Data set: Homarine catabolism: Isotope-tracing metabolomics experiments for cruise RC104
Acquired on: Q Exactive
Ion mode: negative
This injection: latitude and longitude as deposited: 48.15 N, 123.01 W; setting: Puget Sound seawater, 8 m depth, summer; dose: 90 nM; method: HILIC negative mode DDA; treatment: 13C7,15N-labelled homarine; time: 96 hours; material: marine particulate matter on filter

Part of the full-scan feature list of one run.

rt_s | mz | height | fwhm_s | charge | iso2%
725 | 160.9533 | 1.4e4 | 75 | - | -
727 | 61.1149 | 1.1e5 | 16 | - | -
727 | 267.0719 | 5.8e4 | 22 | - | -
727 | 212.0172 | 3.4e4 | 44 | - | -
727 | 488.1616 | 3.1e4 | 8 | - | -
727 | 133.0314 | 2.4e4 | 41 | - | -
727 | 235.1208 | 2.4e4 | 155 | - | -
727 | 236.0299 | 2.1e4 | 17 | - | -
727 | 189.0773 | 2.0e4 | 24 | - | -
727 | 184.0008 | 1.7e4 | 22 | - | -
727 | 212.1226 | 1.6e4 | 65 | - | -
728 | 407.0956 | 9.3e4 | 20 | 1 | -
728 | 357.1036 | 4.8e4 | 20 | - | -
728 | 215.0449 | 3.5e4 | 20 | - | -
728 | 315.0807 | 2.2e4 | 16 | - | -
728 | 103.0517 | 2.1e4 | 19 | - | -
728 | 62.9992 | 1.7e4 | 15 | - | -
728 | 158.9553 | 1.7e4 | 22 | - | -
728 | 123.6608 | 1.6e4 | 20 | - | -
728 | 302.0065 | 1.4e4 | 20 | - | -
728 | 94.9852 | 1.3e4 | 14 | - | -
728 | 78.9577 | 1.3e4 | 16 | - | -
729 | 315.0682 | 6.2e4 | 12 | - | -
729 | 157.1223 | 4.2e4 | 184 | - | -
729 | 143.0338 | 3.8e4 | 19 | - | -
729 | 212.1322 | 3.3e4 | 16 | - | -
729 | 63.9994 | 3.0e4 | 61 | - | -
729 | 61.0140 | 2.8e4 | 21 | - | -
729 | 337.0502 | 2.7e4 | 16 | - | -
729 | 114.0547 | 1.9e4 | 31 | - | -
729 | 270.0653 | 1.9e4 | 7 | - | -
729 | 112.0391 | 1.7e4 | 52 | - | -
729 | 245.0168 | 1.7e4 | 23 | - | -
729 | 99.0438 | 1.4e4 | 21 | - | -
730 | 96.9761 | 9.6e4 | 20 | - | -
730 | 211.9115 | 5.0e4 | 7 | - | -
730 | 259.9935 | 3.9e4 | 29 | - | -
730 | 283.6358 | 3.2e4 | 183 | - | -
730 | 212.2382 | 2.7e4 | 14 | - | -
730 | 212.0251 | 1.8e4 | 11 | - | -
730 | 221.1539 | 1.5e4 | 11 | - | -
730 | 76.9967 | 1.4e4 | 21 | - | -
731 | 187.0257 | 5.5e4 | 25 | - | -
731 | 226.0177 | 4.1e4 | 26 | - | -
731 | 61.0356 | 3.0e4 | 28 | - | -
731 | 129.0181 | 3.0e4 | 24 | - | -
731 | 331.0457 | 1.9e4 | 18 | - | -
732 | 244.0159 | 5.9e4 | 27 | - | -
732 | 211.2789 | 4.7e4 | 15 | - | -
734 | 181.0133 | 3.4e4 | 28 | - | -
734 | 151.0615 | 3.2e4 | 21 | - | -
734 | 215.9930 | 2.0e4 | 29 | - | -
734 | 61.9901 | 1.7e4 | 37 | - | -
734 | 194.9960 | 1.7e4 | 19 | - | -
734 | 98.9726 | 1.3e4 | 7 | - | -
735 | 145.0509 | 8.6e4 | 19 | - | -
735 | 131.0351 | 6.5e4 | 6 | - | -
735 | 118.0398 | 5.1e4 | 6 | - | -
735 | 133.0508 | 4.4e4 | 7 | - | -
735 | 157.0509 | 3.6e4 | 11 | - | -
735 | 130.0398 | 3.3e4 | 8 | - | -
735 | 138.0661 | 3.0e4 | 17 | - | -
735 | 486.0770 | 3.0e4 | 16 | - | -
735 | 159.0666 | 3.0e4 | 18 | - | -
735 | 125.0344 | 2.6e4 | 11 | - | -
735 | 119.0238 | 2.4e4 | 12 | - | -
735 | 149.0458 | 2.4e4 | 7 | - | -
735 | 90.0084 | 2.3e4 | 6 | - | -
735 | 127.0501 | 1.4e4 | 16 | - | -
735 | 130.0860 | 1.3e4 | 8 | - | -
736 | 273.0572 | 2.6e4 | 20 | - | -
738 | 339.0237 | 1.1e5 | 21 | 1 | -
738 | 74.0234 | 6.2e4 | 29 | - | -
738 | 136.8618 | 3.1e4 | 9 | - | -
738 | 134.8649 | 2.8e4 | 33 | - | -
738 | 116.0704 | 1.3e4 | 33 | - | -
739 | 96.9760 | 7.0e4 | 12 | - | -
739 | 160.0604 | 4.4e4 | 20 | - | -
739 | 248.9728 | 1.9e4 | 22 | - | -
740 | 61.0255 | 2.5e4 | 43 | - | -
740 | 61.0088 | 1.4e4 | 23 | - | -
741 | 61.9980 | 3.9e4 | 33 | - | -
741 | 106.9424 | 1.7e4 | 51 | - | -
741 | 136.8617 | 1.6e4 | 6 | - | -
741 | 112.9979 | 1.4e4 | 21 | - | -
742 | 212.0939 | 1.0e5 | 40 | - | -
742 | 61.0360 | 5.8e4 | 7 | - | -
742 | 159.0288 | 4.6e4 | 27 | - | -
742 | 212.0173 | 3.5e4 | 29 | - | -
742 | 154.0863 | 1.9e4 | 29 | - | -
742 | 215.9929 | 1.8e4 | 12 | - | -
742 | 246.0133 | 1.7e4 | 26 | - | -
742 | 61.0045 | 1.7e4 | 29 | - | -
742 | 211.7863 | 1.4e4 | 34 | - | -
743 | 148.1120 | 4.1e4 | 66 | - | -
743 | 217.0824 | 2.7e4 | 27 | - | -
743 | 504.1647 | 2.0e4 | 33 | - | -
743 | 174.0874 | 1.9e4 | 18 | - | -
745 | 61.0170 | 1.0e5 | 12 | - | -
745 | 212.0545 | 9.0e4 | 15 | - | -
